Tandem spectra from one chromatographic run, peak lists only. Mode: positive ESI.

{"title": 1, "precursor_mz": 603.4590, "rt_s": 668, "peak_mz": [105.069, 156.077, 182.097, 204.151, 244.211, 253.078, 260.150, 265.272, 304.166, 333.168, 372.326, 390.301, 391.306, 488.380, 490.311, 494.270, 541.479, 589.967, 600.455, 600.551, 601.328, 601.420, 601.460, 603.461], "rel_int": [6, 11, 8, 8, 7, 6, 8, 8, 11, 5, 7, 9, 9, 6, 6, 6, 5, 8, 8, 6, 7, 9, 31, 100]}

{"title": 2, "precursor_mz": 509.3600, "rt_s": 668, "peak_mz": [109.101, 161.138, 284.137, 310.796, 313.283, 350.194, 350.823, 397.224, 485.807, 489.810, 501.893, 506.356, 507.367, 509.361], "rel_int": [6, 6, 6, 7, 6, 7, 5, 5, 6, 6, 8, 6, 10, 100]}

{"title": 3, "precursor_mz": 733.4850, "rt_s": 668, "peak_mz": [181.047, 184.074, 189.086, 205.092, 236.098, 261.072, 279.089, 298.110, 379.096, 431.203, 449.211, 450.240, 491.220, 509.232, 510.226, 543.324, 545.342, 561.339, 562.345, 563.344, 603.353, 604.357, 618.401, 621.361, 622.363, 623.361, 673.465, 674.466, 675.477, 729.510, 729.571, 730.522, 731.527, 731.633, 731.695, 733.486], "rel_int": [3, 4, 2, 2, 2, 1, 2, 2, 3, 3, 6, 3, 3, 2, 2, 2, 2, 20, 6, 3, 3, 2, 3, 12, 6, 2, 20, 14, 3, 2, 2, 6, 6, 3, 2, 100]}

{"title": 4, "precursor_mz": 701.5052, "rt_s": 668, "peak_mz": [184.074, 229.144, 256.135, 265.104, 274.144, 275.146, 289.296, 302.136, 306.216, 319.124, 320.150, 321.156, 361.245, 375.185, 376.172, 417.214, 431.250, 432.247, 459.318, 460.319, 462.324, 472.258, 487.310, 488.297, 505.331, 528.319, 561.254, 561.533, 562.532, 565.541, 588.341, 589.380, 640.455, 684.392, 698.532, 701.503], "rel_int": [5, 4, 8, 3, 9, 4, 3, 7, 4, 3, 12, 3, 3, 11, 3, 4, 3, 3, 18, 8, 4, 3, 7, 3, 5, 5, 3, 4, 4, 3, 5, 19, 4, 3, 3, 100]}

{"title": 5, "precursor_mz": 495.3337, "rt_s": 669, "peak_mz": [109.102, 137.133, 181.050, 184.071, 190.157, 213.133, 235.151, 253.067, 273.208, 309.157, 323.281, 381.805, 383.224, 421.348, 455.318, 489.815, 492.321, 493.232], "rel_int": [54, 91, 82, 56, 63, 69, 100, 42, 66, 70, 51, 69, 61, 66, 42, 52, 42, 60]}

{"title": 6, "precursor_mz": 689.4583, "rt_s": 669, "peak_mz": [105.070, 116.074, 122.104, 133.063, 133.098, 184.074, 184.172, 235.136, 243.175, 253.063, 279.235, 291.120, 301.146, 306.135, 309.133, 311.144, 331.228, 341.312, 364.260, 378.267, 409.137, 569.758, 577.343, 578.336, 592.444, 596.026, 686.443, 687.481, 687.535, 689.461], "rel_int": [7, 8, 7, 6, 7, 21, 7, 8, 7, 5, 7, 7, 8, 7, 22, 5, 8, 9, 9, 6, 8, 8, 12, 5, 6, 7, 17, 9, 9, 100]}

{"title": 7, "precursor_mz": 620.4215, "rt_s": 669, "peak_mz": [96.087, 109.117, 119.085, 121.096, 133.099, 156.181, 161.061, 163.078, 177.093, 181.050, 193.082, 207.069, 209.086, 213.151, 222.191, 241.120, 253.073, 253.196, 260.126, 271.082, 383.200, 395.174, 396.168, 451.219, 499.359, 507.289, 508.296, 535.400, 560.391, 589.440, 602.498, 616.440, 617.448, 617.570, 618.461, 620.425], "rel_int": [10, 10, 9, 17, 16, 11, 14, 10, 8, 25, 9, 14, 14, 10, 11, 12, 60, 7, 9, 24, 15, 26, 8, 11, 8, 60, 32, 10, 11, 12, 9, 10, 29, 16, 8, 100]}

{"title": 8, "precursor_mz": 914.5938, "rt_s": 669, "peak_mz": [109.100, 184.070, 185.080, 237.119, 248.130, 319.203, 321.135, 327.180, 330.961, 602.433, 614.452, 615.452, 661.440, 669.433, 724.429, 742.449, 743.451, 784.449, 794.542, 796.574, 803.498, 830.620, 854.572, 855.585, 856.590, 859.043, 910.729, 911.575, 911.674, 912.581, 912.640, 912.807, 914.596], "rel_int": [8, 5, 5, 7, 5, 7, 5, 7, 7, 5, 6, 7, 9, 7, 7, 8, 6, 5, 16, 7, 6, 7, 23, 8, 8, 7, 8, 5, 12, 6, 5, 7, 100]}

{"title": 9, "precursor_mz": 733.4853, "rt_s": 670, "peak_mz": [152.057, 181.053, 184.074, 187.150, 233.081, 234.089, 251.088, 279.087, 280.086, 297.093, 305.170, 337.092, 405.220, 408.192, 431.208, 449.216, 450.212, 488.252, 491.220, 509.238, 510.228, 561.340, 562.339, 563.363, 603.356, 618.403, 619.407, 621.358, 622.363, 673.462, 673.555, 674.464, 675.466, 730.521, 731.526, 733.485], "rel_int": [3, 3, 7, 3, 3, 2, 2, 10, 3, 4, 2, 4, 2, 2, 4, 7, 3, 3, 2, 2, 2, 26, 7, 2, 5, 3, 2, 13, 6, 34, 3, 12, 3, 13, 10, 100]}

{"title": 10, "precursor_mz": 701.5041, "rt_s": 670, "peak_mz": [120.078, 166.119, 168.145, 184.076, 190.138, 202.168, 228.136, 246.153, 256.131, 274.144, 302.136, 320.151, 321.144, 322.680, 376.211, 431.248, 432.252, 459.321, 460.310, 460.327, 488.308, 505.318, 515.389, 528.334, 534.379, 543.381, 551.292, 561.522, 589.376, 590.384, 640.454, 641.462, 669.417, 698.659, 699.562, 701.503], "rel_int": [5, 3, 4, 5, 3, 4, 5, 4, 9, 11, 9, 14, 4, 3, 6, 7, 4, 23, 5, 5, 4, 4, 4, 6, 4, 5, 4, 6, 17, 4, 5, 4, 4, 4, 4, 100]}

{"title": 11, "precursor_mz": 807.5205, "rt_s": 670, "peak_mz": [119.095, 152.060, 184.075, 219.100, 231.107, 235.098, 247.101, 269.075, 283.117, 293.101, 298.181, 309.095, 311.111, 332.176, 374.168, 386.196, 431.255, 463.284, 495.331, 504.298, 550.376, 577.292, 623.505, 691.425, 745.491, 746.493, 747.496, 748.506, 753.543, 803.572, 804.548, 804.616, 805.292, 805.505, 805.670, 807.522], "rel_int": [6, 6, 14, 8, 8, 8, 14, 8, 11, 8, 7, 8, 20, 8, 14, 6, 8, 7, 14, 9, 6, 7, 7, 7, 15, 12, 10, 11, 6, 6, 9, 6, 8, 43, 6, 100]}

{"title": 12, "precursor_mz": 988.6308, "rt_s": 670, "peak_mz": [184.072, 202.178, 207.143, 305.315, 329.139, 330.884, 340.183, 347.158, 352.192, 359.173, 376.140, 404.208, 414.203, 421.252, 432.204, 433.206, 449.252, 450.227, 472.256, 495.349, 563.349, 605.339, 623.523, 647.449, 648.452, 816.491, 866.574, 925.593, 927.579, 928.607, 929.607, 984.894, 985.624, 985.750, 986.624, 988.634], "rel_int": [8, 6, 6, 6, 7, 6, 4, 4, 5, 8, 4, 4, 5, 7, 16, 6, 7, 9, 5, 6, 4, 5, 4, 6, 4, 4, 6, 6, 4, 18, 7, 7, 12, 6, 33, 100]}

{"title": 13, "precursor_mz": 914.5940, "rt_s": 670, "peak_mz": [129.105, 146.114, 175.136, 259.164, 305.985, 309.038, 326.179, 354.167, 359.102, 371.215, 418.177, 431.322, 438.205, 469.333, 474.302, 508.367, 560.364, 581.376, 614.445, 630.333, 669.435, 682.427, 742.457, 743.443, 794.558, 854.577, 855.581, 856.587, 857.610, 858.591, 910.633, 911.536, 911.648, 912.146, 912.708, 914.593], "rel_int": [8, 5, 5, 6, 6, 7, 6, 11, 5, 7, 5, 5, 8, 6, 8, 5, 7, 5, 7, 6, 5, 11, 12, 6, 7, 26, 12, 8, 7, 5, 11, 9, 9, 5, 8, 100]}

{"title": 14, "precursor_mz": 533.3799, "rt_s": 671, "peak_mz": [107.085, 108.070, 133.034, 133.105, 139.078, 145.100, 149.136, 191.177, 262.862, 266.182, 318.791, 327.193, 329.206, 334.276, 347.240, 453.796, 471.791, 489.807, 530.445, 530.531, 531.342, 531.400, 531.435, 533.383], "rel_int": [7, 8, 9, 8, 7, 6, 7, 6, 6, 6, 6, 6, 6, 6, 5, 6, 10, 11, 10, 6, 21, 15, 10, 100]}

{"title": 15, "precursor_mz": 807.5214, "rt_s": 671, "peak_mz": [168.078, 184.076, 235.100, 247.095, 249.111, 263.096, 265.109, 267.121, 275.091, 287.091, 291.085, 293.101, 294.108, 309.095, 311.113, 316.161, 333.100, 346.172, 349.169, 352.115, 361.164, 365.134, 371.151, 392.167, 412.260, 573.351, 574.369, 576.368, 635.374, 693.387, 745.491, 746.558, 747.497, 748.500, 805.503, 807.521], "rel_int": [12, 26, 7, 12, 8, 6, 6, 7, 8, 9, 7, 20, 5, 6, 25, 5, 11, 6, 8, 5, 5, 5, 5, 9, 5, 6, 5, 6, 9, 5, 12, 6, 20, 8, 35, 100]}

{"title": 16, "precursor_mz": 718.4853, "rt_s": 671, "peak_mz": [164.074, 168.082, 184.075, 235.168, 247.064, 247.180, 258.145, 334.196, 348.141, 366.157, 372.217, 394.226, 412.227, 423.194, 428.418, 482.034, 502.357, 504.364, 506.352, 507.358, 524.354, 546.336, 547.349, 549.336, 606.370, 607.341, 636.492, 637.487, 658.466, 659.463, 663.403, 664.404, 715.518, 716.521, 716.617, 718.485], "rel_int": [10, 8, 15, 8, 9, 10, 8, 9, 9, 8, 22, 12, 9, 8, 7, 7, 8, 8, 17, 8, 12, 28, 19, 10, 9, 13, 11, 12, 49, 8, 9, 8, 11, 26, 12, 100]}

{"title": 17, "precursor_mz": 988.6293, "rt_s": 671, "peak_mz": [149.068, 175.142, 348.725, 352.128, 358.199, 375.147, 386.199, 393.156, 395.170, 414.193, 423.254, 432.200, 435.173, 447.193, 448.205, 449.219, 450.208, 454.179, 504.265, 614.371, 757.465, 816.475, 822.477, 851.846, 868.576, 871.533, 891.079, 911.651, 925.628, 926.598, 927.593, 928.618, 929.618, 985.628, 986.615, 988.632], "rel_int": [5, 4, 5, 5, 10, 5, 13, 13, 5, 8, 4, 8, 4, 7, 7, 6, 6, 4, 5, 6, 6, 6, 5, 5, 4, 4, 5, 5, 8, 6, 5, 14, 10, 20, 39, 100]}

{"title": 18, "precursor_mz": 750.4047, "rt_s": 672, "peak_mz": [184.071, 221.118, 251.182, 253.077, 311.106, 322.268, 359.255, 578.367, 611.544, 653.310, 687.486, 693.348, 694.354, 695.341, 709.378, 710.380, 711.380, 712.384, 713.371, 739.607, 746.493, 746.596, 747.505, 747.607, 747.646, 748.506, 748.674], "rel_int": [8, 2, 2, 2, 2, 3, 5, 3, 5, 4, 3, 9, 3, 3, 100, 43, 54, 20, 4, 2, 3, 3, 3, 2, 2, 6, 4]}

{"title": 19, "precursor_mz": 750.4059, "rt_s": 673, "peak_mz": [184.073, 249.119, 611.535, 632.429, 693.344, 694.359, 695.356, 709.380, 709.590, 710.384, 711.379, 712.382, 713.383, 747.516, 750.399], "rel_int": [5, 2, 2, 2, 6, 3, 3, 100, 2, 38, 46, 17, 3, 2, 3]}

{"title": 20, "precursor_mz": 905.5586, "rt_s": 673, "peak_mz": [184.069, 257.121, 285.112, 286.120, 303.125, 304.132, 309.134, 313.109, 331.120, 349.129, 350.134, 367.142, 388.175, 389.173, 405.185, 406.184, 423.198, 480.259, 506.282, 670.416, 730.451, 733.416, 783.554, 785.519, 789.508, 824.559, 842.572, 843.581, 845.540, 846.543, 847.539, 901.594, 902.594, 902.716, 903.596, 905.558], "rel_int": [5, 5, 9, 6, 9, 9, 6, 8, 12, 57, 6, 14, 5, 5, 7, 10, 9, 5, 6, 5, 8, 9, 7, 6, 8, 6, 10, 11, 14, 6, 8, 12, 100, 5, 51, 100]}

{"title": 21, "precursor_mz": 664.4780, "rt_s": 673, "peak_mz": [121.102, 148.111, 188.150, 204.104, 219.133, 234.153, 262.140, 278.137, 280.151, 290.215, 291.215, 306.142, 334.199, 338.154, 362.205, 380.211, 381.205, 394.221, 396.241, 398.215, 440.110, 440.232, 446.328, 450.279, 507.360, 511.345, 523.486, 528.369, 551.338, 552.351, 553.354, 631.466, 660.504, 661.489, 662.486, 664.479], "rel_int": [9, 9, 18, 8, 11, 8, 11, 18, 12, 14, 8, 12, 10, 8, 10, 29, 8, 14, 16, 10, 8, 30, 15, 8, 8, 10, 14, 9, 9, 28, 11, 11, 11, 31, 11, 100]}

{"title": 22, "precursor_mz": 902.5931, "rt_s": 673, "peak_mz": [285.114, 303.127, 309.131, 321.131, 322.133, 331.119, 331.217, 332.182, 349.126, 349.174, 350.131, 358.166, 364.176, 366.274, 367.138, 377.186, 388.175, 405.181, 406.187, 423.201, 424.205, 479.268, 615.318, 727.447, 728.444, 730.464, 793.432, 839.584, 840.565, 842.570, 843.565, 845.537, 846.541, 899.595, 900.588, 902.594], "rel_int": [6, 11, 6, 9, 7, 10, 7, 6, 26, 9, 11, 6, 6, 6, 8, 6, 8, 11, 23, 12, 14, 6, 7, 8, 8, 7, 6, 8, 13, 12, 16, 17, 9, 43, 55, 100]}

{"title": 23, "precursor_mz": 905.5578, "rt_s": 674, "peak_mz": [257.117, 303.125, 304.132, 309.134, 321.131, 322.137, 331.119, 332.183, 342.168, 343.174, 349.129, 351.140, 367.139, 368.147, 369.153, 370.164, 388.183, 405.188, 406.187, 409.146, 423.205, 479.263, 563.353, 730.448, 731.449, 734.420, 785.520, 842.566, 843.573, 845.542, 846.559, 901.598, 902.595, 902.752, 903.598, 905.561], "rel_int": [8, 11, 4, 7, 8, 5, 18, 4, 6, 4, 31, 7, 11, 4, 6, 5, 6, 6, 11, 5, 6, 4, 4, 4, 4, 5, 5, 13, 6, 9, 6, 9, 69, 5, 41, 100]}

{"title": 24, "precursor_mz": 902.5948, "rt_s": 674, "peak_mz": [257.119, 285.112, 303.121, 313.106, 321.136, 331.118, 342.173, 346.175, 349.129, 350.132, 360.181, 367.142, 370.167, 375.200, 388.176, 405.190, 406.189, 424.207, 727.485, 730.462, 731.457, 734.418, 785.508, 788.474, 839.575, 840.574, 841.559, 842.572, 843.573, 844.577, 845.538, 846.552, 899.593, 900.589, 900.760, 902.596], "rel_int": [6, 12, 10, 6, 16, 16, 6, 5, 18, 9, 5, 7, 7, 5, 5, 7, 13, 4, 5, 7, 5, 5, 4, 5, 9, 6, 6, 14, 5, 5, 14, 5, 33, 33, 4, 100]}

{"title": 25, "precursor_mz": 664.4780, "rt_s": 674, "peak_mz": [125.118, 131.083, 174.130, 209.206, 216.140, 232.131, 260.122, 262.148, 278.136, 279.137, 290.208, 336.217, 356.944, 380.202, 381.213, 382.236, 394.226, 396.241, 440.234, 441.233, 451.290, 452.291, 460.356, 464.333, 492.336, 493.301, 493.341, 506.346, 507.352, 523.467, 552.350, 554.358, 575.454, 661.473, 662.502, 664.480], "rel_int": [8, 8, 9, 9, 10, 12, 16, 11, 11, 16, 14, 10, 9, 15, 17, 11, 9, 9, 20, 15, 9, 10, 10, 11, 18, 11, 8, 9, 23, 9, 14, 12, 8, 27, 14, 100]}

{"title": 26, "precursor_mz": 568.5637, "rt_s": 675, "peak_mz": [91.053, 107.083, 110.068, 147.115, 181.089, 202.161, 208.117, 211.146, 233.155, 268.297, 270.282, 282.283, 283.286, 289.286, 300.291, 310.315, 311.311, 330.273, 332.322, 364.304, 366.285, 396.304, 411.312, 565.574, 566.423, 566.470, 566.552, 568.564], "rel_int": [15, 9, 11, 19, 11, 11, 11, 10, 12, 7, 11, 13, 8, 11, 14, 13, 12, 7, 7, 8, 7, 9, 11, 7, 12, 12, 12, 100]}

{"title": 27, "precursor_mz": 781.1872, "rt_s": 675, "peak_mz": [167.057, 184.074, 207.035, 223.064, 224.067, 267.000, 281.052, 282.057, 285.011, 286.012, 297.081, 299.069, 300.065, 301.059, 337.106, 343.017, 355.072, 356.073, 357.069, 358.072, 359.028, 360.027, 361.023, 362.026, 371.103, 372.101, 373.099, 374.102, 447.124, 448.119, 504.115, 505.103, 521.130, 778.223, 779.550, 781.188], "rel_int": [4, 21, 4, 6, 7, 4, 6, 4, 8, 7, 4, 6, 7, 5, 10, 4, 6, 10, 7, 3, 4, 5, 3, 4, 16, 8, 11, 4, 5, 3, 3, 4, 3, 4, 5, 100]}

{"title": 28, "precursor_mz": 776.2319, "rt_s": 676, "peak_mz": [149.043, 167.056, 168.079, 184.073, 223.064, 224.064, 239.098, 267.000, 281.053, 282.054, 285.011, 286.010, 287.006, 297.085, 299.062, 300.063, 341.019, 355.070, 356.070, 357.069, 358.067, 359.028, 360.032, 371.102, 372.101, 373.098, 429.089, 430.094, 445.120, 446.123, 447.121, 503.106, 504.108, 519.141, 741.189, 776.230], "rel_int": [10, 15, 11, 26, 39, 8, 8, 14, 25, 12, 45, 9, 12, 19, 43, 8, 23, 66, 29, 16, 8, 23, 9, 100, 39, 21, 17, 10, 48, 20, 13, 20, 10, 18, 10, 11]}

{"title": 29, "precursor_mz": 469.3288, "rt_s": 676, "peak_mz": [233.082, 466.382, 466.439, 466.499, 467.341, 467.442, 469.329], "rel_int": [3, 3, 10, 3, 3, 8, 100]}

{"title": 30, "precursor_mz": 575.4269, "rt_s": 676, "peak_mz": [130.160, 161.137, 202.073, 203.175, 211.172, 237.155, 295.189, 298.151, 368.303, 400.281, 401.327, 465.275, 469.323, 560.510, 572.445, 573.373, 573.441, 575.428], "rel_int": [4, 6, 7, 4, 7, 7, 11, 7, 9, 5, 8, 5, 5, 7, 5, 7, 17, 100]}

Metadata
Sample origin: Tunicata
Acquired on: Bruker Maxis qTOF
Preparation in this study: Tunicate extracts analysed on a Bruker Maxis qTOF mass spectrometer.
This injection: material: tunicate extract; setting: South Africa marine collection; method: Bruker Maxis qTOF
Project: South African Tunicate Collection
Keywords: Tunicates
MassIVE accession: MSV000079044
